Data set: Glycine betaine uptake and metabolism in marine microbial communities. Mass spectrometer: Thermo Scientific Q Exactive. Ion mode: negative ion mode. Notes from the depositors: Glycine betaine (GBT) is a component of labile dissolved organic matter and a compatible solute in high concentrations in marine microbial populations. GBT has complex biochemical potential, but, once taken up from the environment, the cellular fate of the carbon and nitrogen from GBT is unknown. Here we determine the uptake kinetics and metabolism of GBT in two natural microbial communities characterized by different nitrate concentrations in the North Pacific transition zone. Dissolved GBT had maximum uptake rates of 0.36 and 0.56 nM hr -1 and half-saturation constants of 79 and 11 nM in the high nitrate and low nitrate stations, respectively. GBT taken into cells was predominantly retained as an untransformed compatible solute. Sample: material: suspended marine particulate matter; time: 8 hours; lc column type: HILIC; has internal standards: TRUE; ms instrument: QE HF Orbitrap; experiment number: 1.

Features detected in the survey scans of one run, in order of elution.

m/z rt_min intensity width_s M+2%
147.0301 19.61 2.0e5 10 -
108.0554 19.61 1.9e5 9 -
137.0458 19.61 1.5e5 10 -
203.0932 19.61 1.4e5 8 -
129.0910 19.61 1.2e5 15 -
213.0884 19.61 1.2e5 7 -
191.0566 19.64 1.8e5 20 -
61.0095 19.64 1.4e5 14 -
96.9685 19.64 1.4e5 15 -
168.0406 19.64 9.5e4 6 -
177.0773 19.65 3.9e5 10 -
101.0343 19.65 1.5e5 22 -
164.0819 19.65 1.5e5 26 -
133.9839 19.65 1.4e5 37 -
204.0887 19.65 1.2e5 7 -
180.0769 19.65 7.9e4 7 -
72.9918 19.67 1.5e5 8 -
178.0614 19.67 1.3e5 10 -
61.0268 19.72 3.1e5 14 -
232.9238 19.73 1.1e5 6 -
222.9143 19.73 1.0e5 25 -
60.8694 19.75 7.2e5 11 -
339.9041 19.75 1.3e5 24 -
256.9463 19.76 1.2e5 9 -
256.9107 19.76 1.1e5 8 -
227.8266 19.78 2.1e5 65 -
135.9440 19.78 1.3e5 44 -
80.0104 19.78 1.2e5 13 -
101.0232 19.83 1.5e5 9 -
105.9346 19.84 1.4e5 33 -
245.9135 19.84 1.1e5 12 -
280.9053 19.87 1.5e5 145 -
141.0003 19.87 1.2e5 25 -
60.8694 19.89 5.3e5 9 -
185.0823 19.89 9.8e4 11 -
133.0508 19.90 5.4e5 11 -
130.0398 19.90 5.1e5 6 -
107.0238 19.90 3.7e5 8 -
94.0285 19.90 1.6e5 11 -
120.0191 19.90 1.5e5 8 -
133.0588 19.90 1.2e5 13 -
150.0298 19.90 1.2e5 14 -
165.0773 19.90 1.1e5 10 -
256.9108 19.90 9.8e4 14 -
205.1591 19.92 2.0e5 47 -
98.0346 19.92 1.4e5 18 -
61.0015 19.94 7.4e5 6 -
265.9101 19.94 1.5e5 32 -
214.9330 19.94 1.1e5 15 -
203.0931 19.94 9.2e4 11 -
240.0889 19.94 7.8e4 7 -
123.9008 19.97 1.5e5 31 -
107.0369 19.97 1.1e5 9 -
76.9867 19.98 3.3e5 7 -
76.0027 19.98 3.1e5 10 -
191.0566 19.98 1.6e5 8 -
216.0885 19.98 1.5e5 9 -
179.0564 19.98 1.2e5 8 -
162.0775 19.98 1.1e5 8 -
80.9155 19.98 1.1e5 6 -
128.0341 19.98 9.2e4 9 -
135.0552 20.01 1.3e5 9 -
89.0231 20.01 1.1e5 5 -
61.0095 20.03 1.3e5 8 -
249.9699 20.03 1.3e5 9 -
112.0392 20.03 1.2e5 8 -
134.0713 20.03 1.1e5 12 -
177.0409 20.03 8.6e4 8 -
117.0183 20.05 1.2e5 21 -
192.9713 20.05 9.2e4 6 -
338.8955 20.08 1.1e5 8 -
61.9980 20.09 1.9e5 8 -
61.0036 20.11 2.5e5 14 -
61.0067 20.11 2.2e5 28 -
165.0184 20.12 1.3e5 14 -
244.9033 20.12 1.1e5 8 -
60.9736 20.14 1.2e5 13 -
107.0431 20.16 3.9e5 17 -
165.0772 20.16 1.4e5 21 -
193.0722 20.16 1.2e5 13 -
138.0185 20.17 1.4e5 20 -
272.9241 20.19 1.7e5 78 -
61.0269 20.20 3.1e5 33 -
96.9685 20.20 1.3e5 19 -
190.0727 20.22 2.8e5 9 -
133.0589 20.22 1.7e5 20 -
249.9700 20.22 1.2e5 8 -
101.0343 20.23 1.5e5 51 -
134.0348 20.25 9.7e5 12 -
90.0084 20.25 7.3e5 8 -
108.0190 20.25 6.9e5 10 -
65.9972 20.25 5.6e5 6 -
93.0081 20.25 4.8e5 24 -
187.0617 20.25 4.4e5 19 -
160.0506 20.25 4.0e5 24 -
161.0458 20.25 3.9e5 6 -
116.0242 20.25 3.6e5 11 -
172.0619 20.25 3.4e5 22 -
119.0238 20.25 2.9e5 18 -
216.0885 20.25 2.8e5 16 -
146.0348 20.25 2.7e5 17 -
150.0298 20.25 2.4e5 20 -
179.0565 20.25 2.2e5 13 -
84.0190 20.25 2.1e5 15 -
147.0301 20.25 2.1e5 8 -
96.0078 20.25 2.1e5 31 -
120.0190 20.25 1.9e5 24 -
185.0824 20.25 1.9e5 9 -
205.0725 20.25 1.9e5 21 -
156.0557 20.25 1.8e5 9 -
188.0571 20.25 1.7e5 17 -
200.0934 20.25 1.5e5 12 -
191.0567 20.25 1.5e5 21 -
176.0457 20.25 1.2e5 8 -
230.1045 20.25 9.0e4 10 -
78.9175 20.25 7.8e4 10 -
171.1381 20.27 1.4e5 16 -
63.9994 20.27 1.4e5 10 -
157.0112 20.28 1.1e5 6 -
60.8694 20.30 6.3e5 6 -
67.0289 20.30 2.3e5 34 -
196.0622 20.30 1.3e5 7 -
200.0571 20.30 9.5e4 8 -
110.0347 20.31 6.0e5 19 -
339.9040 20.31 1.4e5 15 -
72.9918 20.31 1.2e5 22 -
61.0172 20.33 8.7e5 8 -
191.0931 20.34 1.4e5 9 -
222.9145 20.34 1.2e5 20 -
184.0619 20.39 2.0e5 12 -
108.0554 20.39 1.8e5 32 -
61.0042 20.39 1.6e5 6 -
178.0614 20.39 1.4e5 22 -
155.0353 20.39 1.3e5 13 -
156.0557 20.39 1.2e5 10 -
158.0462 20.39 1.2e5 12 -
154.0612 20.39 1.0e5 16 -
162.0774 20.39 9.2e4 18 -
157.0509 20.41 7.1e5 20 -
162.0663 20.41 4.1e5 11 -
177.0773 20.41 3.2e5 7 -
198.0778 20.41 2.6e5 24 -
201.0775 20.41 2.3e5 7 -
210.0779 20.41 1.8e5 18 -
183.0666 20.41 1.5e5 7 -
60.9730 20.41 1.4e5 20 -
213.0883 20.41 1.2e5 6 -
159.0302 20.41 1.1e5 7 -
176.0567 20.41 1.1e5 5 -
131.0352 20.42 9.3e5 10 -
130.0399 20.42 7.4e5 8 -
118.0398 20.42 6.8e5 10 -
133.0508 20.42 6.1e5 22 -
121.0395 20.42 5.1e5 24 -
186.0777 20.42 4.1e5 13 -
119.0238 20.42 3.2e5 7 -
133.0395 20.42 2.7e5 14 -
173.0824 20.42 2.3e5 7 -
89.0132 20.42 1.9e5 24 -
225.0889 20.42 1.5e5 24 -
127.0501 20.42 1.5e5 24 -
203.0932 20.42 1.4e5 24 -
172.0507 20.42 1.1e5 10 -
115.0289 20.42 1.1e5 12 -
117.0445 20.42 8.8e4 6 -
147.0665 20.44 4.7e5 18 -
146.0712 20.44 2.8e5 9 -
164.0456 20.44 2.3e5 22 -
135.0553 20.44 2.1e5 25 -
176.0457 20.44 1.9e5 8 -
108.0384 20.44 1.9e5 21 -
185.0824 20.44 1.5e5 6 -
164.0820 20.44 1.3e5 24 -
226.0730 20.44 1.2e5 12 -
200.0570 20.44 1.0e5 6 -
232.9238 20.45 1.1e5 13 -
89.0231 20.48 1.3e5 17 -
61.0013 20.50 8.7e5 10 -
265.9097 20.53 1.8e5 13 -
72.9918 20.58 1.5e5 27 -
256.9107 20.58 1.3e5 8 -
61.0036 20.60 3.2e5 10 -
112.9980 20.60 1.6e5 23 -
222.9143 20.60 1.2e5 18 -
165.0184 20.60 1.1e5 11 -
129.0909 20.61 1.3e5 34 -
133.0589 20.61 1.2e5 6 -
60.8694 20.64 6.3e5 8 -
213.0726 20.66 1.6e5 11 -
253.9023 20.67 1.5e5 17 -
88.0027 20.67 1.3e5 30 -
200.0934 20.67 1.2e5 5 -
338.8955 20.67 1.0e5 7 -
171.1381 20.69 1.3e5 34 -
177.0408 20.69 1.0e5 8 -
61.0056 20.70 2.2e5 5 -
96.9685 20.70 1.7e5 50 -
265.9097 20.70 1.3e5 18 -
131.0352 20.72 9.5e5 5 -
121.0507 20.72 8.5e5 9 -
118.0398 20.72 8.4e5 8 -
134.0348 20.72 8.2e5 4 -
130.0399 20.72 7.5e5 4 -
107.0238 20.72 7.4e5 5 -
175.0616 20.72 6.7e5 4 -
157.0509 20.72 6.1e5 8 -
162.0663 20.72 5.6e5 7 -
90.0085 20.72 5.0e5 5 -
189.0774 20.72 4.7e5 5 -
160.0506 20.72 4.3e5 5 -
166.0613 20.72 4.0e5 5 -
144.0556 20.72 3.6e5 5 -
137.0345 20.72 3.3e5 4 -
133.0395 20.72 3.1e5 8 -
120.0191 20.72 2.2e5 6 -
138.0297 20.72 2.1e5 6 -
204.0884 20.72 2.1e5 8 -
123.0187 20.72 2.0e5 44 -
228.0886 20.72 1.9e5 7 -
134.0712 20.72 1.8e5 34 -
119.0602 20.72 1.8e5 8 -
150.0298 20.72 1.7e5 10 -
188.0569 20.72 1.7e5 25 -
191.0566 20.72 1.6e5 15 -
203.0930 20.72 1.0e5 8 -
141.0004 20.75 1.2e5 12 -
88.0391 20.75 8.1e4 6 -
133.9839 20.77 1.4e5 39 -
185.0823 20.80 1.2e5 6 -
104.0242 20.80 1.2e5 17 -
105.9346 20.83 1.1e5 8 -
286.8884 20.83 9.8e4 6 -
142.0400 20.83 9.5e4 9 -
60.9785 20.85 2.7e5 32 -
256.9108 20.85 1.6e5 24 -
134.9807 20.85 1.5e5 123 -
214.9333 20.85 7.3e4 8 -
61.0021 20.88 6.2e5 6 -
256.9463 20.88 1.1e5 14 -
76.9867 20.89 1.7e5 17 -
123.9008 20.89 1.2e5 15 -
248.9221 20.89 1.1e5 8 -
60.9830 20.91 8.2e5 6 -
227.8231 20.91 2.0e5 30 -
60.9752 20.91 1.8e5 11 -
61.0096 20.91 1.3e5 4 -
257.9211 20.91 9.6e4 8 -
138.0186 20.94 9.9e4 5 -
272.9241 20.96 1.8e5 26 -
129.0910 20.96 1.8e5 17 -
280.9054 20.96 1.6e5 40 -
98.0347 20.96 9.0e4 9 -
61.0174 20.97 5.7e5 18 -
150.0299 20.97 1.4e5 13 -
114.9349 20.97 1.2e5 24 -
203.9282 20.97 1.1e5 9 -
61.0011 20.99 7.9e5 8 -
84.0190 20.99 1.9e5 14 -
94.0034 20.99 1.8e5 5 -
60.8694 21.00 6.2e5 14 -
108.0191 21.00 5.3e5 9 -
120.0191 21.00 1.5e5 20 -
178.0613 21.00 1.5e5 16 -
191.0931 21.00 1.4e5 23 -
185.0824 21.00 1.2e5 6 -
161.0822 21.02 1.2e5 19 -
174.0664 21.02 9.4e4 9 -
148.9608 21.03 3.8e5 286 -
61.0269 21.03 3.0e5 40 -
73.0282 21.05 2.5e5 35 -
105.9347 21.05 9.5e4 9 -
61.0044 21.07 2.1e5 10 -
127.0501 21.07 1.5e5 30 -
112.9980 21.07 1.4e5 11 -
228.0887 21.07 1.4e5 15 -
154.0610 21.07 1.1e5 7 -
160.0618 21.07 9.1e4 10 -
227.8256 21.08 2.0e5 29 -
69.0081 21.10 3.3e5 11 -
253.9021 21.11 1.3e5 25 -
133.9839 21.13 1.9e5 18 -
249.9699 21.13 1.3e5 58 -
265.9099 21.14 1.3e5 25 -
80.0104 21.16 1.5e5 21 -
213.0726 21.18 1.7e5 14 -
89.0132 21.18 1.3e5 11 -
138.0185 21.18 1.3e5 13 -
61.0358 21.24 3.0e5 16 -
60.9789 21.24 1.7e5 10 -
105.9345 21.25 1.5e5 10 -
171.0667 21.27 6.9e5 9 -
232.0836 21.27 1.7e5 7 -
121.0507 21.29 8.4e5 9 -
175.0616 21.29 7.7e5 8 -
120.0555 21.29 7.6e5 9 -
118.0398 21.29 7.6e5 9 -
108.0191 21.29 7.3e5 4 -
130.0399 21.29 7.0e5 9 -
124.0504 21.29 7.0e5 8 -
90.0085 21.29 6.5e5 5 -
150.0662 21.29 6.3e5 8 -
157.0510 21.29 6.2e5 9 -
159.0666 21.29 6.1e5 8 -
111.0187 21.29 6.0e5 4 -
93.0081 21.29 5.9e5 4 -
123.0551 21.29 5.7e5 4 -
149.0457 21.29 5.6e5 4 -
133.0508 21.29 5.2e5 10 -
121.0395 21.29 5.2e5 8 -
189.0774 21.29 5.1e5 8 -
162.0663 21.29 4.9e5 8 -
187.0617 21.29 4.6e5 8 -
186.0777 21.29 4.5e5 9 -
160.0507 21.29 4.1e5 7 -
152.0455 21.29 3.9e5 5 -
147.0666 21.29 3.9e5 9 -
202.0728 21.29 3.8e5 8 -
113.0344 21.29 3.7e5 5 -
119.0238 21.29 3.7e5 4 -
164.0456 21.29 3.6e5 5 -
172.0619 21.29 3.5e5 10 -
177.0772 21.29 3.3e5 4 -
120.0191 21.29 3.2e5 3 -
138.0297 21.29 3.1e5 3 -
190.0727 21.29 3.1e5 5 -
116.0242 21.29 3.1e5 7 -
160.0618 21.29 2.8e5 5 -
216.0885 21.29 2.7e5 10 -
146.0713 21.29 2.7e5 6 -
133.0396 21.29 2.6e5 9 -
228.0887 21.29 2.5e5 5 -
178.0614 21.29 2.5e5 5 -
198.0779 21.29 2.5e5 7 -
188.0571 21.29 2.4e5 12 -
179.0566 21.29 2.4e5 3 -
201.0775 21.29 2.3e5 5 -
174.0664 21.29 2.3e5 6 -
137.0457 21.29 2.2e5 8 -
176.0457 21.29 2.1e5 3 -
151.0502 21.29 2.1e5 3 -
190.0615 21.29 1.7e5 6 -
117.0188 21.29 1.7e5 11 -
183.0666 21.29 1.7e5 6 -
158.0462 21.29 1.6e5 10 -
177.0410 21.29 1.6e5 5 -
225.0888 21.29 1.5e5 11 -
110.0235 21.29 1.4e5 5 -
217.0725 21.29 1.3e5 11 -
88.0027 21.29 1.3e5 19 -
203.0932 21.29 1.3e5 18 -
135.0188 21.29 1.3e5 6 -
165.0405 21.29 1.3e5 7 -
164.0820 21.29 1.2e5 5 -
161.0823 21.29 1.2e5 5 -
219.0882 21.29 1.1e5 10 -
211.0730 21.29 8.8e4 6 -
191.0567 21.30 2.1e5 13 -
156.0557 21.30 1.1e5 10 -
129.0910 21.32 9.3e4 11 -
94.9918 21.33 2.3e5 40 -
104.0242 21.35 1.9e5 7 -
180.0770 21.35 1.3e5 6 -
214.9332 21.35 9.3e4 12 -
280.9053 21.37 1.1e5 10 -
256.9107 21.38 1.3e5 14 -
116.9273 21.40 3.5e5 59 -
61.0041 21.40 1.9e5 11 -
256.9464 21.40 1.0e5 8 -
138.0186 21.41 1.3e5 8 -
60.9667 21.43 9.8e5 9 -
245.9137 21.44 1.1e5 6 -
132.9832 21.46 4.6e5 144 -
60.9789 21.46 1.9e5 7 -
246.9297 21.46 1.4e5 54 -
244.9032 21.46 6.9e4 8 -
147.0666 21.48 3.6e5 9 -
173.0823 21.48 2.5e5 5 -
134.0713 21.48 2.1e5 17 -
184.0620 21.48 1.7e5 9 -
228.0886 21.48 1.6e5 8 -
160.0618 21.48 1.6e5 7 -
227.8217 21.48 1.3e5 7 -
114.9350 21.48 1.3e5 22 -
156.0557 21.48 1.2e5 6 -
61.0269 21.49 2.8e5 20 -
133.9839 21.49 1.2e5 7 -
135.0665 21.49 1.1e5 12 -
131.0352 21.51 9.5e5 7 -
60.8695 21.51 5.6e5 6 -
185.0825 21.51 1.4e5 6 -
164.0820 21.51 1.1e5 8 -
227.8271 21.51 1.1e5 7 -
138.0661 21.52 4.0e5 18 -
110.0429 21.52 2.4e5 7 -
